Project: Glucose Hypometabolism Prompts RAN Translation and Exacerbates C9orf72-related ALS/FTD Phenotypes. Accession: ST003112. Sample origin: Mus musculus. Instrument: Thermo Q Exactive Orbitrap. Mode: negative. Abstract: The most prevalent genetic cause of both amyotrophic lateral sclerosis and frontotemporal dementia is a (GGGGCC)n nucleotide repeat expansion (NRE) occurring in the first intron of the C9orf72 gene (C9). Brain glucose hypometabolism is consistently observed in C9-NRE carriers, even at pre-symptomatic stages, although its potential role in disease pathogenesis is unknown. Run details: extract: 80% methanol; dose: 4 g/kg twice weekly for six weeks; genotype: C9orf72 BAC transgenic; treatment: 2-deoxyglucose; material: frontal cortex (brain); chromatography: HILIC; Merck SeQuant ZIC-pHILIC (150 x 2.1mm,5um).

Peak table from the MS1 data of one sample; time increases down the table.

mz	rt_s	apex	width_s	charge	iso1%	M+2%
190.965	364	3.5e4	14	-	-	-
554.043	364	2.6e4	10	-	-	-
134.865	364	2.5e4	50	-	-	-
191.073	365	8.8e4	11	-	-	-
195.087	365	6.3e4	11	-	-	-
305.099	365	3.3e4	11	-	-	-
247.099	365	3.1e4	12	-	-	-
219.014	365	3.1e4	100	-	-	-
190.077	365	2.9e4	7	-	-	-
267.048	365	2.8e4	11	-	-	-
401.083	366	4.6e4	11	-	-	-
483.086	366	4.0e4	6	-	-	-
397.056	366	4.0e4	10	-	-	-
138.056	368	2.2e5	12	1	9	-
245.078	368	6.1e4	12	-	-	-
155.035	368	4.7e4	155	-	-	-
555.082	368	3.7e4	6	-	-	-
245.084	368	2.9e4	10	-	-	-
179.046	368	2.8e4	104	-	-	-
152.986	369	1.3e5	12	-	-	-
125.900	369	7.1e4	9	-	-	-
182.046	369	6.1e4	24	-	-	-
186.023	369	3.8e4	12	-	-	-
119.031	369	3.6e4	46	-	-	-
291.053	369	2.8e4	6	-	-	-
135.025	370	1.3e5	11	-	-	-
335.065	371	5.3e4	10	-	-	-
195.052	371	3.4e4	11	-	-	-
223.964	371	2.6e4	9	-	-	-
220.009	373	1.1e5	15	-	-	-
233.103	373	7.1e4	19	-	-	-
135.040	373	5.4e4	9	-	-	-
221.093	373	4.8e4	10	-	-	-
227.997	373	4.7e4	11	-	-	-
258.146	373	4.1e4	15	-	-	-
126.953	373	4.0e4	14	-	-	-
202.053	373	2.7e4	10	-	-	-
375.055	374	3.2e5	15	1	15	-
309.026	374	1.2e5	14	-	-	-
369.038	374	1.0e5	11	-	-	-
451.041	374	9.1e4	15	-	-	-
192.990	374	8.9e4	17	-	-	-
533.075	374	6.4e4	12	-	-	-
451.072	374	5.7e4	11	-	-	-
391.030	374	4.2e4	12	-	-	-
445.055	374	3.6e4	7	-	-	-
225.007	374	3.2e4	10	-	-	-
412.970	374	3.2e4	9	-	-	-
134.817	374	3.1e4	14	-	-	-
194.987	374	3.1e4	16	-	-	-
135.248	374	2.9e4	11	-	-	-
403.166	374	2.7e4	10	-	-	-
217.119	375	3.2e5	14	1	9	-
171.008	375	3.0e5	14	1	8	37
271.070	375	1.9e5	11	1	11	-
191.083	375	1.9e5	11	1	10	-
206.013	375	7.7e4	10	-	-	-
207.087	375	7.5e4	10	-	-	-
251.004	375	5.8e4	11	-	-	-
234.956	375	4.1e4	10	-	-	-
527.058	375	3.5e4	11	-	-	-
185.045	375	3.1e4	67	-	-	-
198.027	375	3.1e4	11	-	-	-
457.058	376	5.5e4	17	-	-	-
212.002	376	5.0e4	15	-	-	-
397.037	376	3.8e4	16	-	-	-
92.025	376	3.4e4	15	-	-	-
609.062	376	3.2e4	11	-	-	-
183.006	376	2.8e4	15	-	-	-
200.093	376	2.7e4	79	-	-	-
346.119	378	4.7e4	15	-	-	-
294.049	378	3.2e4	12	-	-	-
133.014	378	2.8e4	75	-	-	-
232.999	378	2.8e4	18	-	-	-
148.906	379	1.1e5	6	-	-	-
114.056	379	1.0e5	15	-	-	-
167.035	379	5.7e4	76	-	-	-
157.013	379	5.0e4	21	-	-	-
436.224	379	2.7e4	24	-	-	-
299.037	380	2.2e5	21	1	9	-
375.024	380	7.8e4	21	-	-	-
307.086	380	5.0e4	13	-	-	-
302.143	380	4.8e4	11	-	-	-
309.048	380	4.0e4	15	-	-	-
533.044	380	3.4e4	17	-	-	-
233.008	380	2.9e4	19	-	-	-
315.012	380	2.8e4	20	-	-	-
105.019	381	1.1e5	61	-	-	-
137.987	381	4.3e4	134	-	-	-
96.970	383	3.4e5	15	-	-	-
98.967	383	1.1e5	14	-	-	-
294.601	383	7.2e4	10	2	27	-
163.007	383	3.1e4	13	-	-	-
229.119	383	2.9e4	15	-	-	-
136.991	384	2.0e5	15	-	-	-
321.019	384	6.1e4	13	-	-	-
180.067	384	2.5e4	94	-	-	-
148.906	388	1.7e5	18	-	-	-
119.030	388	4.0e4	35	-	-	-
115.015	389	5.8e4	22	-	-	-
178.880	389	4.3e4	17	-	-	-
193.072	390	4.5e4	13	-	-	-
344.077	390	3.0e4	12	-	-	-
381.009	392	3.8e4	31	-	-	-
253.093	393	3.3e5	14	1	10	-
187.109	393	1.1e5	14	-	-	-
181.009	393	4.6e4	33	-	-	-
164.064	393	3.2e4	8	-	-	-
246.075	394	1.4e5	15	1	15	-
128.942	394	4.5e4	13	-	-	-
256.996	394	2.7e4	29	-	-	-
160.040	394	2.6e4	51	-	-	-
162.023	395	1.1e5	11	-	-	-
147.045	397	1.1e5	14	-	-	-
159.030	397	8.4e4	14	-	-	-
135.066	397	4.7e4	14	-	-	-
351.133	397	4.1e4	9	-	-	-
259.130	397	3.9e4	10	-	-	-
384.061	397	3.7e4	14	-	-	-
338.088	397	3.3e4	18	-	-	-
260.059	397	2.9e4	15	-	-	-
251.129	397	2.6e4	13	-	-	-
158.046	398	1.2e5	15	-	-	-
195.087	398	3.5e4	13	-	-	-
97.029	398	3.3e4	31	-	-	-
322.061	398	3.3e4	13	-	-	-
246.981	398	2.8e4	28	-	-	-
206.997	398	2.5e4	10	-	-	-
220.061	399	3.5e4	17	-	-	-
356.099	399	3.2e4	17	-	-	-
297.615	400	1.9e5	15	2	43	-
616.223	400	9.7e4	12	1	39	-
172.830	400	5.8e4	31	-	-	-
244.130	400	3.1e4	17	-	-	-
357.013	400	2.7e4	10	-	-	-
170.833	402	1.1e5	33	-	-	-
299.006	402	8.8e4	35	-	-	-
168.836	402	7.0e4	31	-	-	-
114.936	404	1.5e5	59	-	-	-
344.133	404	4.8e4	11	-	-	-
223.020	405	7.4e4	34	-	-	-
112.922	405	3.4e4	28	-	-	-
158.119	407	2.3e5	12	1	10	-
202.108	407	1.5e5	11	1	10	-
130.051	407	1.4e5	92	-	-	-
130.082	407	8.5e4	9	-	-	-
262.130	407	8.4e4	12	-	-	-
125.900	407	7.5e4	23	-	-	-
221.030	407	3.1e4	44	-	-	-
141.011	407	2.8e4	39	-	-	-
103.004	407	2.5e4	26	-	-	-
122.025	408	2.4e5	23	-	-	-
187.061	408	5.0e4	40	-	-	-
218.140	408	4.0e4	12	-	-	-
238.108	408	3.2e4	112	-	-	-
132.868	408	3.1e4	22	-	-	-
186.077	408	2.9e4	22	-	-	-
234.034	409	2.0e5	128	1	20	-
212.090	409	1.4e5	11	-	-	-
208.935	409	8.3e4	30	-	-	-
226.076	409	4.3e4	10	-	-	-
210.932	409	3.7e4	25	-	-	-
99.045	409	3.4e4	152	-	-	-
288.077	409	3.2e4	11	-	-	-
322.114	409	3.0e4	9	-	-	-
222.077	409	2.8e4	15	-	-	-
184.061	410	4.7e4	102	-	-	-
170.997	413	9.1e4	82	-	-	-
552.192	413	3.2e4	7	-	-	-
360.072	413	2.5e4	10	-	-	-
132.094	413	2.5e4	11	-	-	-
431.079	414	9.2e4	11	-	-	-
235.954	414	5.8e4	25	-	-	-
141.023	414	3.0e4	51	-	-	-
325.107	415	9.4e4	15	-	-	-
181.018	415	3.7e4	11	-	-	-
470.189	415	3.5e4	9	-	-	-
243.098	415	2.8e4	16	-	-	-
325.032	415	2.8e4	13	-	-	-
189.034	416	2.3e5	11	-	-	-
122.025	416	2.2e5	9	-	-	-
215.104	416	6.9e4	11	-	-	-
222.044	416	5.4e4	16	-	-	-
381.061	416	4.8e4	10	-	-	-
372.971	416	4.3e4	27	-	-	-
144.111	416	4.1e4	134	-	-	-
363.050	416	3.6e4	11	-	-	-
111.045	416	2.9e4	50	-	-	-
208.029	416	2.5e4	8	-	-	-
294.993	418	1.9e5	19	-	-	-
142.999	418	1.7e5	24	-	-	-
175.061	418	7.1e4	30	-	-	-
384.153	418	4.9e4	11	-	-	-
181.062	418	2.9e4	60	-	-	-
495.224	418	2.5e4	15	-	-	-
176.093	419	2.2e5	11	-	-	-
266.090	419	1.2e5	13	-	-	-
219.087	419	6.9e4	11	-	-	-
293.997	419	5.1e4	19	-	-	-
306.065	419	4.1e4	10	-	-	-
